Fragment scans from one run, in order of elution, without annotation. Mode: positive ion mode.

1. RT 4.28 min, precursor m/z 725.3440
# m/z (Th),int
136.0842,4.69
185.1007,4.69
195.9997,9.94
246.1356,5.46
282.1040,8.62
292.2683,4.15
297.1681,4.37
444.2171,6.66
488.3099,4.04
560.3389,16.70
577.0663,5.13
666.3087,5.90
703.2101,6.33
725.3434,100.00

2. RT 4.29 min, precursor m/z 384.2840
# m/z (Th),int
79.0566,6.59
84.0494,64.40
88.0446,7.07
91.0560,20.73
93.0751,12.19
95.0881,7.32
102.0596,100.00
109.1056,8.54
137.0181,8.05
148.0702,8.54
149.1445,11.46
183.1138,11.22
287.8574,23.66
338.3977,19.26

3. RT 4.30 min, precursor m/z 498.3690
# m/z (Th),int
70.0689,17.38
84.0491,29.22
85.0311,1.84
85.0503,2.20
97.0802,5.45
97.1030,1.61
102.0593,28.71
115.0912,100.00
116.0931,5.90
208.1170,1.20
226.1275,1.26
254.2591,2.44

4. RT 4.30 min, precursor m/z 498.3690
# m/z (Th),int
70.0689,15.39
84.0482,36.79
85.0329,1.74
85.0491,2.95
97.0792,7.25
102.0593,24.55
103.0611,3.45
115.0909,100.00
116.0937,4.04
135.1225,1.65
208.1116,1.50
226.1261,1.76
237.2285,1.57
254.2543,2.60

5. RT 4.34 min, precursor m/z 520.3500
# m/z (Th),int
137.0735,54.64
138.0749,1.91
147.0565,1.56
152.0388,1.67
194.0499,1.67
248.1106,3.43
266.1192,1.47
290.1192,3.84
308.1305,9.68
378.2744,5.16
379.2704,1.07
406.2667,6.51
407.2711,1.52
520.3496,100.00

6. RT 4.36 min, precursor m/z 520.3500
# m/z (Th),int
137.0737,40.06
138.0768,1.84
152.0395,1.24
194.0494,1.86
248.1081,2.06
266.1182,1.80
290.1174,4.77
291.1225,1.07
308.1287,11.38
378.2694,6.21
406.2657,6.78
407.2692,2.02
502.3361,1.34
520.3470,100.00

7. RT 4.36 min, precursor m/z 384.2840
# m/z (Th),int
79.0614,4.95
84.0482,100.00
93.0765,7.99
95.0887,7.82
102.0605,28.44
107.0541,4.31
117.0760,5.27
130.0570,14.54
167.0932,4.31
211.8656,5.27
270.8545,15.01
283.0437,4.79
289.8544,8.78
311.2065,5.43

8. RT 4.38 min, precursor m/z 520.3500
# m/z (Th),int
137.0735,35.25
138.0747,2.10
147.0585,1.13
248.1063,2.09
249.0941,1.27
266.1178,1.51
290.1174,2.71
308.1284,8.65
378.2682,5.51
406.2658,7.79
407.2703,1.79
423.2904,1.09
502.3343,1.17
520.3478,100.00

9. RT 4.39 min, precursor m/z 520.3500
# m/z (Th),int
137.0737,52.05
138.0747,2.07
152.0377,1.58
153.0177,1.26
194.0497,1.33
248.1099,1.81
266.1203,1.14
290.1216,3.37
308.1323,8.31
378.2718,5.62
379.2677,1.68
406.2695,9.48
407.2729,1.19
520.3497,100.00

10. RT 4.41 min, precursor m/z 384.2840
# m/z (Th),int
69.0782,11.94
74.0644,59.67
84.0472,100.00
93.0724,21.17
102.0619,17.80
106.0542,27.93
114.0936,11.04
120.0732,18.75
130.0560,21.40
209.1448,11.26
250.0949,19.14
287.8622,20.83
288.8536,24.55
324.3419,11.71

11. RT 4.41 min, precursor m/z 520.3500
# m/z (Th),int
137.0732,53.76
138.0730,2.01
147.0582,2.26
194.0519,3.52
266.1250,1.40
290.1234,4.00
308.1280,8.35
308.2016,1.45
309.1323,1.33
378.2695,10.95
406.2610,5.05
407.2713,2.80
423.2990,1.63
520.3499,100.00

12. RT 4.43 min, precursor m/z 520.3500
# m/z (Th),int
137.0738,41.63
138.0770,2.93
152.0413,3.33
196.1830,2.99
266.1198,2.31
290.1172,6.04
308.1292,9.19
361.3694,2.07
378.2692,6.61
379.2724,3.27
406.2639,15.56
477.3411,2.40
484.3143,3.24
520.3480,100.00

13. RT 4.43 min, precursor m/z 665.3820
# m/z (Th),int
201.0406,22.20
203.0584,34.89
373.2717,16.70
441.3253,29.10
442.3344,25.49
443.3485,10.88
444.3273,20.28
445.3280,16.10
471.2467,11.33
485.3181,59.18
487.3139,18.63
621.4033,10.97
647.3923,11.47
665.3809,100.00

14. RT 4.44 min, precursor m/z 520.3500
# m/z (Th),int
86.1025,2.64
137.0738,44.38
138.0813,3.09
147.0530,2.50
165.1335,2.55
211.0644,2.91
290.1236,2.55
308.1304,9.23
378.2707,5.36
388.2506,3.00
407.2707,4.34
407.8114,2.41
418.7716,2.95
520.3477,100.00

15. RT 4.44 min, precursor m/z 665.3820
# m/z (Th),int
125.1010,10.65
171.1198,6.77
203.0608,24.80
265.0104,6.41
297.1072,8.95
313.2029,6.66
441.3303,7.81
485.3123,46.48
486.3144,11.38
487.3340,18.76
513.1801,7.39
551.3140,18.88
621.3940,17.43
665.3721,100.00

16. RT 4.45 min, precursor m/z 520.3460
# m/z (Th),int
137.0737,30.25
221.0978,1.76
266.1213,2.39
290.1219,4.05
305.1021,1.76
307.1095,1.97
308.1290,5.45
309.1331,7.26
378.2647,3.06
391.7706,2.28
406.2707,6.27
407.2630,3.16
425.8076,2.70
520.3465,100.00

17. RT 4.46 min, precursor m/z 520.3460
# m/z (Th),int
97.0528,6.13
137.0726,52.25
138.0749,5.66
179.0873,15.03
187.1055,4.28
266.1122,5.32
266.2580,4.62
290.1162,11.79
308.1255,40.45
359.2244,12.49
378.2715,10.29
406.2704,6.36
503.3206,6.24
520.3478,100.00

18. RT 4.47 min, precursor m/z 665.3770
# m/z (Th),int
91.0597,8.85
201.0498,9.01
203.0562,37.33
301.2032,14.32
386.2291,8.20
390.1309,8.69
441.3177,16.56
485.3222,30.91
486.3033,16.74
487.3238,9.97
524.7222,8.04
551.3121,8.53
652.3440,8.20
665.3742,100.00

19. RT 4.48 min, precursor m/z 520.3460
# m/z (Th),int
137.0715,78.17
147.0567,5.66
147.0811,4.86
173.1019,7.93
276.8997,10.84
278.0108,7.12
308.1311,13.27
357.0854,8.74
388.9793,7.77
406.2687,10.68
425.8200,11.49
476.3391,5.99
477.3540,4.86
520.3494,100.00

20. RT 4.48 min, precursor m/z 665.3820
# m/z (Th),int
105.0762,13.24
107.0943,11.26
171.1180,11.26
203.0586,24.72
301.3499,12.14
441.3176,13.68
448.9523,11.92
457.1421,12.59
485.3170,55.18
486.3256,20.97
487.3326,33.11
488.3360,16.77
623.3669,16.33
665.3760,100.00

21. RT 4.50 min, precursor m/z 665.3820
# m/z (Th),int
133.1084,15.26
203.0606,16.94
217.1106,15.49
283.0811,15.73
363.2284,35.35
441.3282,26.15
485.3100,55.62
486.3235,19.01
487.3060,18.16
487.3302,13.60
490.3272,24.22
551.3044,12.31
621.4293,12.11
665.3794,100.00

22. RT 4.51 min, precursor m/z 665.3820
# m/z (Th),int
119.0839,28.39
133.1108,13.73
144.0891,13.28
145.1009,19.46
195.1144,14.88
203.0590,55.42
204.0627,12.13
210.1255,12.13
441.3257,95.26
459.3382,12.13
485.3162,80.62
487.3252,89.31
603.3871,13.96
665.3775,100.00

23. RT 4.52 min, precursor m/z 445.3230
# m/z (Th),int
91.0581,56.45
95.0910,69.43
105.0739,100.00
119.0857,89.01
131.0912,60.99
133.1082,48.29
143.0909,51.56
145.1057,78.08
155.0918,70.70
157.1060,70.56
159.1252,42.14
183.1264,46.44
197.1379,41.14
209.1400,51.42

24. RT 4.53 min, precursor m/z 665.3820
# m/z (Th),int
203.0592,50.98
441.3232,49.00
442.3230,16.25
443.3376,38.01
485.3109,64.55
486.3138,29.42
487.3321,58.54
488.3391,15.05
553.3079,9.45
603.3775,10.12
620.9304,13.98
621.3729,15.84
647.3597,8.79
665.3819,100.00

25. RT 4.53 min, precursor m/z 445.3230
# m/z (Th),int
91.0588,69.14
95.0890,53.27
105.0736,81.35
107.0888,57.71
117.0739,42.55
131.0873,62.89
143.0913,63.77
145.1040,100.00
155.0903,39.87
169.1076,53.03
171.1241,42.29
181.1061,62.01
185.1378,48.73
197.1372,44.97

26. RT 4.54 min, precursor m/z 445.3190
# m/z (Th),int
91.0588,74.76
93.0730,66.31
95.0909,40.87
105.0754,100.00
107.0894,49.61
119.0879,55.66
131.0908,46.73
133.1048,49.49
143.0909,59.38
145.1058,95.07
159.1221,38.57
169.1031,46.85
181.1075,55.22
183.1232,48.68

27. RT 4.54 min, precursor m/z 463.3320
# m/z (Th),int
91.0587,45.90
93.0743,47.24
105.0750,86.47
107.0889,88.67
119.0883,100.00
131.0911,52.25
143.0913,78.61
145.1071,54.15
159.1242,63.09
171.1245,41.75
183.1211,63.77
185.1391,66.26
195.1238,48.93
197.1350,45.07

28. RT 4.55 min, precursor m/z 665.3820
# m/z (Th),int
93.0734,12.41
117.0767,7.02
183.1218,7.35
199.2448,6.45
203.0590,61.33
204.0665,6.12
441.3201,43.09
442.3297,14.28
443.3333,26.44
485.3135,44.31
486.3249,13.22
487.3264,34.79
488.3336,14.45
665.3762,100.00

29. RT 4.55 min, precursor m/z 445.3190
# m/z (Th),int
91.0584,75.24
93.0738,48.73
95.0886,40.89
105.0747,91.21
119.0904,49.58
133.1047,47.44
143.0900,50.63
145.1060,100.00
155.0922,47.83
159.1222,46.14
181.1051,49.34
185.1401,43.16
195.1229,46.36
197.1389,50.05

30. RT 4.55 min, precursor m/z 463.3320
# m/z (Th),int
79.0582,52.54
91.0559,50.83
93.0727,81.49
95.0886,54.59
105.0762,60.21
119.0895,84.03
121.1053,48.51
131.0908,55.76
143.0900,68.95
145.1058,100.00
157.1089,94.24
169.1080,50.20
173.1376,65.09
187.1540,70.41

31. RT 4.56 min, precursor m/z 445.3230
# m/z (Th),int
91.0595,52.44
93.0734,73.39
105.0753,100.00
119.0882,79.88
129.0727,49.76
131.0901,67.63
142.0820,42.02
143.0938,46.29
145.1070,74.56
169.1069,55.76
183.1235,47.71
185.1392,39.65
197.1362,39.38
209.1374,44.70

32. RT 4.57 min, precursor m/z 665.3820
# m/z (Th),int
145.1103,11.11
173.1065,12.23
203.0620,77.39
219.1211,11.85
441.3232,54.44
443.3508,36.87
444.3459,16.30
459.3045,33.52
485.3129,31.86
486.3437,11.28
487.3442,73.73
503.3352,11.67
621.3860,36.87
665.3919,100.00

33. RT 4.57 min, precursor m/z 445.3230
# m/z (Th),int
91.0567,73.93
93.0743,83.59
105.0735,88.18
107.0919,61.13
119.0907,96.88
142.0815,53.61
143.0930,81.15
145.1072,89.84
169.1088,64.70
171.1215,86.96
183.1238,82.86
195.1252,85.50
197.1357,65.43
209.1376,100.00

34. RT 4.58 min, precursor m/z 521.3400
# m/z (Th),int
118.0932,6.73
120.0432,7.17
137.0637,9.34
137.0760,21.51
138.0992,23.46
338.2684,7.17
377.2560,8.47
379.2762,26.49
458.8118,17.16
477.3367,39.67
477.3504,30.47
477.3704,33.67
478.3400,18.47
521.3394,100.00

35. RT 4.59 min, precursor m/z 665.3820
# m/z (Th),int
138.0587,11.19
201.0420,18.90
203.0579,27.51
205.0605,9.91
372.9042,19.63
389.2695,13.21
403.2406,8.26
441.3259,14.32
442.3259,20.01
443.3421,24.04
485.3018,34.42
487.3109,37.79
621.3881,8.81
665.3813,100.00

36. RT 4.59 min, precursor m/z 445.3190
# m/z (Th),int
91.0588,41.67
93.0731,100.00
95.0913,38.65
105.0737,60.55
119.0906,73.88
131.0919,40.36
133.1079,33.54
143.0881,40.87
157.1077,43.75
159.1232,35.50
170.1136,35.25
183.1264,33.94
209.1422,43.75
235.1474,34.03

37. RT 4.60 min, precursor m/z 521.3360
# m/z (Th),int
132.0547,8.89
137.0742,78.52
138.0984,68.41
138.9889,8.15
172.0576,8.64
287.8567,8.15
383.7630,8.39
407.8034,13.09
430.1310,10.62
459.3276,11.36
477.3550,100.00
478.3398,42.97
479.3566,8.15
511.3904,9.38

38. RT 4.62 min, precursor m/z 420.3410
# m/z (Th),int
69.0360,14.07
80.0571,16.92
82.0725,18.52
83.0527,28.49
84.0827,27.25
85.0322,25.46
95.0918,15.49
98.0644,14.43
110.0651,39.01
129.0600,17.70
146.0885,73.73
164.0961,100.00
165.0983,13.18
182.1086,31.35

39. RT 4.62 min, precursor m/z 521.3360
# m/z (Th),int
120.0850,7.35
125.1391,7.35
138.0970,100.00
147.0669,7.35
213.1308,11.03
232.8747,11.77
321.0341,8.83
406.2677,16.66
459.3297,25.98
477.3341,27.12
477.3685,11.52
478.3235,8.09
493.8612,27.69
521.3290,44.26

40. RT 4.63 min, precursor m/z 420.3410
# m/z (Th),int
68.0552,12.78
69.0347,20.35
83.0519,18.12
85.1043,12.66
98.0659,14.89
103.0459,13.78
110.0629,24.07
115.8695,12.29
146.0863,100.00
164.0983,89.11
166.0987,11.79
182.1048,30.03
256.2781,19.93
257.2678,10.55

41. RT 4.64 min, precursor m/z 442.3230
# m/z (Th),int
91.0564,38.70
95.0912,21.34
103.0590,25.78
116.0711,28.00
131.0930,64.94
133.1069,31.13
143.0873,47.58
181.1064,32.01
196.1243,31.13
197.1415,32.91
207.1063,57.81
225.1731,21.34
231.1368,28.47
442.3263,100.00

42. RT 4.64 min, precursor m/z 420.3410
# m/z (Th),int
69.0372,10.13
82.0658,17.32
83.0515,18.26
95.0922,11.07
110.0640,38.13
111.0523,10.27
117.0588,10.10
146.0872,88.57
164.0992,100.00
165.0966,12.54
182.1098,22.67
256.2529,12.67
256.2661,9.61
256.2757,35.40

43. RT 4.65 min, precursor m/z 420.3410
# m/z (Th),int
67.0583,7.28
85.0309,10.71
95.0880,11.68
99.0490,19.09
100.0804,12.78
110.0658,17.03
111.0500,17.44
117.0613,20.32
146.0874,67.58
164.0968,100.00
175.0691,19.51
182.1107,23.90
256.2686,25.95
257.2699,7.01

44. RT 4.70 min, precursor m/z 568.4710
# m/z (Th),int
67.0602,3.51
84.0862,9.25
93.0798,3.33
95.0921,3.16
96.0951,3.10
102.0576,3.74
102.0968,40.36
123.1219,16.61
212.2455,3.10
311.3034,100.00
312.3023,18.40
368.3622,73.29
369.3649,17.99
394.3722,6.03

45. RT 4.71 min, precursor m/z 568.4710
# m/z (Th),int
81.0741,7.92
84.0855,7.33
95.0868,6.92
102.0934,27.32
123.1204,22.29
128.1124,5.38
135.0847,4.97
136.0811,5.68
311.3034,100.00
312.3069,24.43
368.3617,81.84
369.3660,19.45
394.3855,4.26
453.3013,3.96

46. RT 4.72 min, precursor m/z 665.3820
# m/z (Th),int
183.1178,10.52
203.0630,35.94
217.1037,7.01
360.2425,6.78
389.2516,9.51
441.3225,59.77
442.3322,9.37
443.3422,9.76
485.3167,71.34
486.3114,18.70
487.3308,36.94
603.3753,7.87
621.3906,47.78
665.3781,100.00

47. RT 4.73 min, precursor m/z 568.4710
# m/z (Th),int
81.0746,6.21
84.0826,5.52
102.0959,36.74
123.1219,20.32
124.1259,6.13
128.1118,7.59
311.3033,100.00
312.2957,7.75
313.3013,6.90
368.3610,78.37
369.3628,10.73
370.3687,6.13
394.3758,5.75
463.2426,9.12

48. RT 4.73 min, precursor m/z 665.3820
# m/z (Th),int
173.1089,5.96
203.0585,27.88
441.3266,30.83
442.3283,8.75
443.3319,18.64
444.3415,6.88
485.3126,59.08
486.3207,16.67
487.3275,28.25
488.3422,8.96
503.3266,7.21
621.3957,27.54
622.3949,9.45
665.3852,100.00

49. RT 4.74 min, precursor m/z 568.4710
# m/z (Th),int
81.0746,8.78
95.0906,11.00
102.0968,51.42
103.0971,7.62
123.1226,24.55
124.1224,10.79
311.3009,100.00
312.3022,19.79
347.1090,6.98
368.3617,82.52
369.3682,19.65
390.1144,5.29
394.3827,9.31
542.3101,5.29

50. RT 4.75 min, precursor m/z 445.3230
# m/z (Th),int
91.0581,59.57
95.0898,89.70
105.0755,74.85
117.0731,60.06
119.0876,83.94
121.1048,72.12
131.0910,76.12
143.0896,69.09
145.1055,77.39
169.0998,56.40
171.1233,55.03
183.1225,100.00
197.1377,68.02
207.1253,60.30

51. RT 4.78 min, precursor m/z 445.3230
# m/z (Th),int
91.0564,71.78
93.0716,42.21
95.0897,39.92
105.0715,100.00
107.0897,63.77
119.0917,38.53
131.0886,37.84
133.1057,46.56
141.0729,41.28
142.0836,55.27
143.0927,46.09
157.1045,50.00
159.1229,52.29
209.1399,38.06

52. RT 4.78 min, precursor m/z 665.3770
# m/z (Th),int
203.0595,25.10
262.0485,9.61
441.3236,65.48
442.3365,7.12
442.3551,7.21
443.3468,18.62
485.3190,61.28
486.3210,7.46
487.3260,27.34
488.3316,11.94
621.3771,7.09
621.4051,24.10
631.4265,7.56
665.3814,100.00

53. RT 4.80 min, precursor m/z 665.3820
# m/z (Th),int
105.0737,23.12
133.1081,14.67
201.0398,11.81
203.0568,49.22
441.3218,90.04
442.3254,25.73
443.3363,20.63
444.3333,13.55
485.3210,41.89
486.3102,23.00
487.3184,49.95
488.3280,20.63
621.3911,41.77
665.3864,100.00

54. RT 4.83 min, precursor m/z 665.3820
# m/z (Th),int
203.0593,43.51
204.0640,9.42
389.2423,14.04
441.3289,77.05
442.3287,27.54
443.3308,13.85
444.3426,9.50
485.3109,52.59
486.3219,36.45
487.3341,27.27
621.3885,41.06
622.3966,18.57
648.3634,13.68
665.3847,100.00

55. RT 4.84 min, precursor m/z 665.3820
# m/z (Th),int
105.0769,5.30
203.0590,19.31
389.2491,8.91
441.3239,47.90
442.3239,16.17
443.3391,14.21
445.2393,8.15
485.3152,67.14
486.3233,15.17
487.3349,6.59
603.3738,6.18
621.3885,19.63
622.4017,6.87
665.3845,100.00

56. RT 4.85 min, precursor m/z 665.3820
# m/z (Th),int
203.0582,6.58
365.1543,2.98
389.2633,7.60
441.3252,42.87
442.3253,12.05
443.3376,8.19
444.3549,3.30
485.3175,42.48
486.3150,14.44
487.3293,9.27
488.3358,2.61
621.3921,23.35
622.4004,2.87
665.3809,100.00

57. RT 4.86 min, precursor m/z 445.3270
# m/z (Th),int
79.0579,35.96
93.0737,37.33
95.0897,77.39
105.0716,47.92
107.0922,35.57
117.0759,36.94
119.0916,62.70
131.0895,100.00
143.0917,50.29
145.1063,73.68
157.1059,56.59
169.1046,53.22
183.1212,39.70
209.1366,46.48

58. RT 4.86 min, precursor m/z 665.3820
# m/z (Th),int
203.0586,12.10
389.2538,7.79
441.3230,40.41
442.3328,9.16
443.3341,15.21
444.3366,4.38
485.3144,52.44
486.3172,21.15
487.3289,12.54
488.3313,4.31
603.3784,3.86
621.3904,20.04
622.3904,11.72
665.3806,100.00

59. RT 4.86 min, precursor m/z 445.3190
# m/z (Th),int
91.0583,80.81
93.0728,37.50
105.0747,100.00
107.0911,40.55
119.0906,47.07
131.0892,34.52
133.1074,33.37
143.0915,65.38
145.1055,74.71
155.0895,41.02
169.1086,36.60
181.1082,38.26
183.1223,40.55
195.1233,35.99

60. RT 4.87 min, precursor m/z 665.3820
# m/z (Th),int
203.0612,10.64
389.2563,7.45
404.2299,2.98
441.3225,43.43
442.3300,12.99
443.3440,10.31
485.3155,50.39
486.3194,14.95
487.3318,14.59
488.3300,3.65
603.3801,2.89
621.3886,22.42
622.3982,8.47
665.3836,100.00
